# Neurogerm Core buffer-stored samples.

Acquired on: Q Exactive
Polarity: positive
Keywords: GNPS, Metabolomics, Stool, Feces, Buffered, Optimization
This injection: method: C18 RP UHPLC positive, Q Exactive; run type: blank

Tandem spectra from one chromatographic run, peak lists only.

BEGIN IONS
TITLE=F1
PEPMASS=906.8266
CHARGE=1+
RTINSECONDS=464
90.977 44
158.964 58
226.952 100
362.925 17
430.915 6
END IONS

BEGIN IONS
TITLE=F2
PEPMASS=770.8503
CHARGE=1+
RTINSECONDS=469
90.977 42
158.964 54
226.952 100
362.925 16
430.913 7
END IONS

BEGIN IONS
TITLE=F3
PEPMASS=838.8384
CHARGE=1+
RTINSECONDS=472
90.977 37
158.964 57
226.952 100
362.927 15
430.912 10
END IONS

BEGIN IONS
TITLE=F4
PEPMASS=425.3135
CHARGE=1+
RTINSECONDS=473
87.925 2
90.977 16
141.874 2
220.935 12
269.858 3
288.922 4
425.314 100
END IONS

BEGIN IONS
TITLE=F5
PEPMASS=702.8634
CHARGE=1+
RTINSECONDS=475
90.977 47
158.964 59
226.952 100
362.927 13
END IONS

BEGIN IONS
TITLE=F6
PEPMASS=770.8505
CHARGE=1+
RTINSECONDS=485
90.977 45
158.964 55
226.952 100
294.939 4
362.927 15
430.915 7
END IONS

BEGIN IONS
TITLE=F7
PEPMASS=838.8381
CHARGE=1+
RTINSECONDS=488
90.977 40
158.964 52
226.952 100
362.927 18
430.913 10
END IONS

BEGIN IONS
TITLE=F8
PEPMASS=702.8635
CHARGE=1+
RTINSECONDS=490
90.977 51
158.964 55
226.952 100
294.938 5
362.926 14
430.913 4
END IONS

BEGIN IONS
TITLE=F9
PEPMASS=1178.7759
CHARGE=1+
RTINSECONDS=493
90.977 37
158.964 50
176.852 6
226.951 100
362.926 6
379.274 6
410.933 6
430.918 7
431.685 5
452.999 5
END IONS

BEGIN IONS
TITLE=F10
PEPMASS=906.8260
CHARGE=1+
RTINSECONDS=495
90.977 39
158.964 41
226.952 100
362.926 15
430.914 15
END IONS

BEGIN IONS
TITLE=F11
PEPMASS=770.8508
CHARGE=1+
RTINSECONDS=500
90.977 46
158.964 52
226.952 100
362.926 15
430.913 5
END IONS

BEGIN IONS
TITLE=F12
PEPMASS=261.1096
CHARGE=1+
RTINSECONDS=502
57.070 10
90.976 24
117.964 13
149.024 99
261.107 100
END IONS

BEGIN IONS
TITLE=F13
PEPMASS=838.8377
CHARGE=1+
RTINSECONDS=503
90.977 43
158.964 53
226.952 100
294.939 4
362.927 18
430.913 12
END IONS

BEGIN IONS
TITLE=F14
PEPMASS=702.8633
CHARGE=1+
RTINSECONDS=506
90.977 50
158.964 57
226.952 100
294.937 5
362.926 13
END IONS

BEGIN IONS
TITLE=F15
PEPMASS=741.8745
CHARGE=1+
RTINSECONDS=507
90.977 32
129.988 64
158.964 42
177.024 7
197.975 11
226.951 75
265.962 100
493.780 6
697.784 7
699.895 7
END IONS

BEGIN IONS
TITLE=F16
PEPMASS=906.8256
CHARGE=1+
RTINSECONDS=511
90.977 37
158.964 44
226.952 100
362.926 17
430.913 9
END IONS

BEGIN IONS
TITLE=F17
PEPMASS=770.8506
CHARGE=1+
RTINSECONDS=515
90.977 44
158.964 53
226.951 100
362.927 15
430.913 5
END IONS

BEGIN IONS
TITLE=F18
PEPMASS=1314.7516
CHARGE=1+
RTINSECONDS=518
90.977 32
158.964 47
226.952 100
253.038 6
441.959 6
539.435 7
653.501 7
1087.445 7
1099.839 7
1198.389 8
END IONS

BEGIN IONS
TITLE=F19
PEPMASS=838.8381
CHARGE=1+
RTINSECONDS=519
90.977 43
158.964 53
226.952 100
362.927 16
430.913 11
END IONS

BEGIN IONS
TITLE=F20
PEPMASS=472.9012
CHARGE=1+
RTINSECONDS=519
64.978 100
90.977 14
132.987 6
158.964 6
200.952 91
226.952 5
END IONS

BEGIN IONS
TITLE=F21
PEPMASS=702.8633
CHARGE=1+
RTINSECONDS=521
90.977 49
158.964 58
226.952 100
362.927 14
END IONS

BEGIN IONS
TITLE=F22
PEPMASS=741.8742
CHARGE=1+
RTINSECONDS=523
90.977 62
129.987 78
158.964 61
197.975 23
226.951 90
265.962 100
357.994 7
456.948 6
562.477 7
592.476 7
END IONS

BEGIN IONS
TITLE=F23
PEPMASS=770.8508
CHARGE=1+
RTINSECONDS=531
90.977 46
158.964 58
226.952 100
362.927 16
430.913 5
END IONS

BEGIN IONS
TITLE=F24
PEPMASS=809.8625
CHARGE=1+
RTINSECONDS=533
90.977 71
129.988 100
158.964 70
162.989 5
197.975 20
226.951 96
265.962 98
358.430 5
362.928 10
401.934 20
END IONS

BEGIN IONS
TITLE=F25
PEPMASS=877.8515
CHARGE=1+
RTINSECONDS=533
90.977 61
129.987 64
158.965 50
197.975 13
226.952 100
265.962 74
362.924 10
401.939 8
469.923 8
486.217 7
END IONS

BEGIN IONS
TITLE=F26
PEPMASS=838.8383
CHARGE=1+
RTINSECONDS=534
90.977 38
158.964 48
226.952 100
362.927 18
430.914 10
END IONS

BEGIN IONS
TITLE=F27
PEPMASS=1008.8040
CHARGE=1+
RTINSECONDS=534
90.977 84
158.964 73
175.110 4
226.951 100
445.307 5
490.970 5
570.613 6
END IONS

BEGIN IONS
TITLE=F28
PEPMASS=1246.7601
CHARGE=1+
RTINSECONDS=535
90.977 36
158.964 45
226.952 100
362.926 4
END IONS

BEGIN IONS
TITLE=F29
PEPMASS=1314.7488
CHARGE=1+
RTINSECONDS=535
90.977 36
158.964 28
226.951 100
362.925 12
430.911 5
469.509 4
END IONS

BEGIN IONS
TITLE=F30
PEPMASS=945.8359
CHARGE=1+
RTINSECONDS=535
53.013 6
90.977 71
129.988 51
158.964 92
197.976 10
226.952 100
265.962 89
311.323 7
END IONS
